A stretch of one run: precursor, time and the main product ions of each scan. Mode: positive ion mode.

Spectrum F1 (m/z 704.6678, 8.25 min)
m/z;Rel. Int.
59.063;10
125.006;1
184.076;10
185.074;1
185.088;1
264.269;1
417.329;1
462.257;1
589.535;1
605.604;1
628.592;4
628.628;2
629.001;1
669.579;1
686.552;1
687.610;1
702.396;1
704.664;100

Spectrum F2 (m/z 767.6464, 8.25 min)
m/z;Rel. Int.
59.062;8
184.072;3
184.985;1
237.084;1
283.280;1
467.358;1
495.468;1
580.536;1
582.533;6
605.507;6
605.529;1
626.510;1
667.669;3
690.505;1
691.780;1
707.588;1
737.613;3
738.101;2
750.669;2
767.648;100

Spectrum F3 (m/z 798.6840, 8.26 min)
m/z;Rel. Int.
184.074;8
217.018;7
250.253;5
264.269;18
411.048;12
588.606;2
600.606;10
602.619;2
605.079;3
618.618;43
636.625;4
739.558;7
780.666;100

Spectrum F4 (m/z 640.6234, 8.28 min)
m/z;Rel. Int.
195.036;3
264.271;4
265.253;2
282.280;5
300.289;5
318.297;3
338.280;2
339.283;3
340.290;3
340.304;1
340.354;2
341.300;5
342.307;3
343.310;2
371.056;3
565.084;2
604.597;5
605.538;60
622.609;41
623.544;2
640.620;100

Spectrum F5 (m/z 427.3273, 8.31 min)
m/z;Rel. Int.
118.922;2
136.932;2
162.946;18
180.958;3
184.068;2
184.082;2
217.013;1
222.017;4
232.996;4
240.041;1
262.982;2
264.267;12
264.295;2
286.204;2
286.691;1
295.217;3
308.215;3
324.912;1
334.229;1
344.981;3
376.387;2
383.167;1
406.330;3
406.350;3
409.320;1
412.320;4
418.319;31
427.329;100

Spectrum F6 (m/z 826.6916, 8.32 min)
m/z;Rel. Int.
184.073;28
654.616;13
778.607;28
779.609;3
815.697;100
816.702;9

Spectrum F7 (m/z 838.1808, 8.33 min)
m/z;Rel. Int.
654.615;68
655.618;39
778.607;100
779.609;87
835.992;4
838.182;14

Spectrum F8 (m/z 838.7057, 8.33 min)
m/z;Rel. Int.
654.613;10
655.617;50
778.603;14
779.609;100
835.991;4

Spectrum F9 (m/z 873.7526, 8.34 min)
m/z;Rel. Int.
184.073;17
815.697;100
873.746;15

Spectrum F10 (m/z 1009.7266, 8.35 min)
m/z;Rel. Int.
184.073;14
815.697;100
1009.726;24

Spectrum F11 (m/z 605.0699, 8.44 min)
m/z;Rel. Int.
217.018;100
411.048;85
587.042;2
605.075;13

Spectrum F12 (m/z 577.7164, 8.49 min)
m/z;Rel. Int.
89.060;100

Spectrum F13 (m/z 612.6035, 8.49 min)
m/z;Rel. Int.
264.268;19
313.274;52
339.288;53
577.518;100
579.527;3
579.553;2
594.597;2
594.610;6
595.523;13
612.612;36

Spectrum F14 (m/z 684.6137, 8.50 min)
m/z;Rel. Int.
70.066;1
88.077;33
282.281;3
341.018;1
411.319;1
425.321;1
630.593;1
648.598;1
648.624;1
666.636;11
667.446;1
684.612;100

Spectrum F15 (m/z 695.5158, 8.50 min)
m/z;Rel. Int.
295.194;12
313.202;3
313.269;1
323.225;19
341.238;3
351.221;2
369.232;2
379.245;1
379.262;1
397.259;1
579.459;1
580.537;37
635.485;44
653.502;1
695.512;100

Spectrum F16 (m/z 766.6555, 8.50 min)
m/z;Rel. Int.
155.106;1
184.074;2
265.254;1
467.370;39
493.387;56
551.507;1
577.518;35
766.648;100

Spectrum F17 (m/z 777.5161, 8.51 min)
m/z;Rel. Int.
184.072;3
377.197;9
405.230;10
619.518;2
717.488;100
777.516;29

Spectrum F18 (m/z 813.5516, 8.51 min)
m/z;Rel. Int.
184.073;51
217.018;63
619.525;100
633.645;3
795.684;8

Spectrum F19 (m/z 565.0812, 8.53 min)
m/z;Rel. Int.
116.969;3
195.036;26
268.950;3
310.997;5
329.008;14
353.043;3
371.055;100
565.082;9

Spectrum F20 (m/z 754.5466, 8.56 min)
m/z;Rel. Int.
295.199;9
323.226;15
339.291;7
341.305;9
369.354;8
439.372;8
453.355;9
467.379;15
481.389;33
509.410;9
547.470;4
549.224;4
551.496;8
565.485;5
565.519;8
579.543;5
605.545;10
635.498;41
655.655;4
672.559;6
672.585;4
672.647;7
692.593;5
694.470;9
695.513;100
696.510;11
737.633;4
754.553;60

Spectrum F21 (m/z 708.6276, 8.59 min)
m/z;Rel. Int.
59.063;100
60.066;14
262.254;6
265.268;6
417.319;6
455.012;6
495.266;6
593.504;30
593.527;23
605.038;9
609.644;13
614.609;9
616.883;7
632.626;7
632.677;9
648.507;11
648.541;11
650.617;11
650.653;9
663.423;22
670.576;12
670.633;14
691.466;20
691.486;18
691.574;6
691.597;10
699.969;10
706.407;5

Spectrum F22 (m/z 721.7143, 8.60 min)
m/z;Rel. Int.
59.062;6
236.238;7
264.270;6
321.209;56
323.225;18
339.221;7
341.237;3
377.237;14
395.242;2
451.211;3
580.539;15
586.585;2
604.601;59
605.482;3
622.610;17
661.504;100
721.712;16

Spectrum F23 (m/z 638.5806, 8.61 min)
m/z;Rel. Int.
59.063;4
265.252;4
266.276;3
278.285;9
279.287;9
280.289;4
298.305;4
311.291;2
335.165;3
337.269;5
339.289;60
341.300;7
453.112;3
565.265;6
602.616;3
603.534;100
618.657;3
620.628;42
620.675;2
621.274;3
621.317;21
621.521;5
621.549;12

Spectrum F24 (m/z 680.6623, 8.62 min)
m/z;Rel. Int.
59.063;8
369.355;2
381.300;3
383.315;15
407.316;18
409.325;3
427.012;3
439.209;5
495.266;22
551.324;24
575.504;17
603.027;3
607.388;34
621.044;4
662.648;3
663.452;100
680.665;67

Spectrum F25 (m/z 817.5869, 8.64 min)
m/z;Rel. Int.
116.969;5
184.073;49
185.077;8
186.079;2
195.037;100
759.562;2
817.589;35

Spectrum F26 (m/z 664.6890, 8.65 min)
m/z;Rel. Int.
59.063;81
278.285;13
279.289;19
280.287;8
296.303;3
297.295;4
377.245;3
411.065;3
496.264;5
552.329;7
587.050;3
606.588;3
606.616;4
606.639;6
608.426;4
628.620;5
628.646;3
629.524;8
629.543;4
629.567;5
645.555;5
646.548;4
646.643;100
647.521;3
647.545;8
647.613;4
647.670;5
662.528;4

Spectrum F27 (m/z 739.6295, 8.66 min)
m/z;Rel. Int.
59.063;11
195.044;1
282.275;2
369.340;1
370.338;2
370.360;8
383.326;1
409.384;1
428.323;1
580.540;2
581.552;3
633.644;4
634.629;3
642.521;2
645.558;2
652.631;1
652.656;5
652.672;2
679.698;2
680.511;3
680.552;4
704.561;5
722.511;2
722.564;3
739.632;100

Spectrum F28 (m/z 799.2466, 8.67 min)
m/z;Rel. Int.
217.018;61
393.036;3
411.047;100
587.065;5
605.073;29
799.242;20

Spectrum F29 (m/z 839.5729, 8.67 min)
m/z;Rel. Int.
184.076;6
217.018;46
645.542;100
655.599;3
656.596;3
656.625;3
762.502;7
774.502;3
774.543;3
779.570;5
780.588;6
780.613;8
780.642;3
792.554;6

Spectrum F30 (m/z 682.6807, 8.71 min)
m/z;Rel. Int.
59.063;15
264.262;1
367.338;1
369.348;4
495.263;1
496.271;1
497.272;1
535.469;1
552.339;4
553.330;3
567.530;1
595.605;1
609.375;1
609.404;4
618.594;1
619.610;3
619.645;1
624.642;1
637.622;1
646.614;1
647.575;5
647.609;1
664.608;1
664.669;1
665.465;15
665.544;1
680.497;1
682.682;100

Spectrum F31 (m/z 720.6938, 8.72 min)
m/z;Rel. Int.
59.063;11
184.075;3
369.356;3
423.370;1
579.535;28
605.545;3
615.639;1
633.632;3
633.662;1
635.558;4
644.641;4
660.619;1
718.258;1
718.393;1
720.693;100

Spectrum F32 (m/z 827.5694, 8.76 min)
m/z;Rel. Int.
184.072;30
195.035;4
217.018;72
467.374;2
631.397;2
633.483;3
633.544;82
680.607;6
764.487;2
765.529;3
765.583;7
767.473;4
767.511;3
767.567;10
767.609;9
768.591;9
769.597;6
769.618;4
791.506;2
809.623;5
827.580;100

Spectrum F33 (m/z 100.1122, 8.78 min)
m/z;Rel. Int.
53.042;6
55.057;100
83.087;71
100.114;55

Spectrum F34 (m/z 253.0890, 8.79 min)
m/z;Rel. Int.
59.063;43
88.937;3
114.952;3
116.968;73
134.979;8
152.989;3
195.036;100
253.090;10

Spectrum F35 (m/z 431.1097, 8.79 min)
m/z;Rel. Int.
116.968;17
134.981;4
195.035;81
237.083;100
431.113;8

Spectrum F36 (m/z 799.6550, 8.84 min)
m/z;Rel. Int.
184.073;20
217.018;68
218.019;11
394.044;2
411.048;100
412.047;27
587.052;4
588.056;4
605.074;21
606.052;4
606.079;9
606.103;3
679.483;3
739.531;10
739.600;2
782.705;2
799.659;99

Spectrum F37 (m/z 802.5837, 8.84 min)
m/z;Rel. Int.
184.074;27
185.078;4
247.060;3
267.269;9
285.277;2
341.304;53
359.316;73
425.898;3
427.250;100
483.391;20
493.419;2
767.561;4
784.663;4
785.507;2
785.563;15
785.695;3

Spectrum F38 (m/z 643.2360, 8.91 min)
m/z;Rel. Int.
267.268;5
268.271;3
341.304;57
342.308;39
606.624;5
607.562;61
608.565;100
609.599;7
609.968;5
610.017;2
610.183;11
610.374;7
610.559;5
610.750;2
625.574;2
626.578;6

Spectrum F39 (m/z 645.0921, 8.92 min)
m/z;Rel. Int.
341.305;9
342.309;20
343.311;14
607.564;5
608.566;7
609.569;100
610.575;29
627.578;2

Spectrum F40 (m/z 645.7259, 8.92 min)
m/z;Rel. Int.
341.304;4
342.308;10
343.312;12
344.314;6
608.568;10
609.572;5
610.572;100
628.581;3

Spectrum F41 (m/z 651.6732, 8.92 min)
m/z;Rel. Int.
252.268;4
253.273;2
264.269;36
265.272;29
282.278;6
283.283;5
603.626;4
615.626;15
633.636;100

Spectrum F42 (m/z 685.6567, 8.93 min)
m/z;Rel. Int.
59.062;100
60.066;14
60.082;2
264.273;6
265.273;2
267.275;2
282.284;5
341.307;13
342.306;9
386.335;4
580.509;3
607.565;60
608.566;73
650.601;31
667.685;2
668.576;3
683.465;2

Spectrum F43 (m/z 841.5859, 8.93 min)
m/z;Rel. Int.
217.018;56
647.556;100
841.582;77

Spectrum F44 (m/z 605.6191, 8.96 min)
m/z;Rel. Int.
59.062;3
195.032;3
217.018;100
218.023;26
264.274;6
265.261;4
279.114;6
297.130;2
335.173;5
369.349;5
411.046;72
412.051;28
441.329;6
454.423;3
486.943;2
570.350;2
570.422;4
587.469;3
587.597;10
588.504;4
588.514;6
588.565;3
605.625;10

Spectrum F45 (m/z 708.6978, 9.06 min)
m/z;Rel. Int.
59.063;12
264.266;1
385.348;2
407.323;2
409.335;11
411.349;8
435.345;17
437.363;13
463.379;5
519.435;1
521.447;3
549.489;67
575.494;2
575.515;2
603.520;2
603.547;4
632.634;4
650.648;2
673.615;4
691.571;2
706.406;2
708.696;100

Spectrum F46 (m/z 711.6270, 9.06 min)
m/z;Rel. Int.
59.063;18
60.063;1
383.310;2
437.357;1
478.317;1
551.519;1
635.627;1
635.640;1
650.641;1
653.664;3
676.602;1
709.386;2
711.620;100

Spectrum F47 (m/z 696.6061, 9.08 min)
m/z;Rel. Int.
147.117;3
161.132;3
175.149;2
243.212;3
257.224;2
293.211;10
311.221;13
339.289;3
341.308;3
369.351;100
397.328;5
423.356;4
563.508;3
579.539;8
580.537;3
581.540;72
661.606;4
678.670;13
679.568;5
696.598;91

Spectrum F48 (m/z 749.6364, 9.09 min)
m/z;Rel. Int.
59.062;6
184.077;2
195.035;2
264.269;4
282.280;1
300.298;1
370.352;1
432.353;1
445.382;1
555.507;1
632.624;5
632.649;4
634.638;1
644.631;1
648.584;1
649.667;2
650.528;1
650.643;12
650.699;1
664.539;1
664.566;1
689.153;1
689.515;1
689.544;1
690.594;1
691.552;1
729.561;1
749.635;100

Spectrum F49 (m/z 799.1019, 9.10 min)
m/z;Rel. Int.
217.018;60
393.038;3
411.047;100
587.063;5
605.073;33
799.106;17

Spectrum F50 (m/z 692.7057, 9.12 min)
m/z;Rel. Int.
59.062;13
100.114;1
264.266;1
266.295;1
278.289;2
356.988;1
577.552;2
581.221;2
634.569;1
634.632;1
648.576;1
657.368;1
657.565;1
657.598;3
692.703;100

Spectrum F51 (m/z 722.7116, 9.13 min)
m/z;Rel. Int.
59.063;11
264.267;1
278.281;1
369.350;2
423.356;1
425.356;1
451.378;1
522.530;1
579.391;1
581.534;1
607.571;3
622.648;1
623.656;4
628.631;1
635.664;1
646.645;3
646.683;1
687.619;1
704.700;1
705.508;2
705.542;1
720.377;1
720.414;1
722.709;100

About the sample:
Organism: Homo sapiens
Study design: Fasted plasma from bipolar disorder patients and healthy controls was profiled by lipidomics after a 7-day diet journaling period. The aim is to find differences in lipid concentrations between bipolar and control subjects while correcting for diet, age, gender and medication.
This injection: material: fasted plasma; method: positive mode QTOF; clinical group: bipolar disorder (type I)
Data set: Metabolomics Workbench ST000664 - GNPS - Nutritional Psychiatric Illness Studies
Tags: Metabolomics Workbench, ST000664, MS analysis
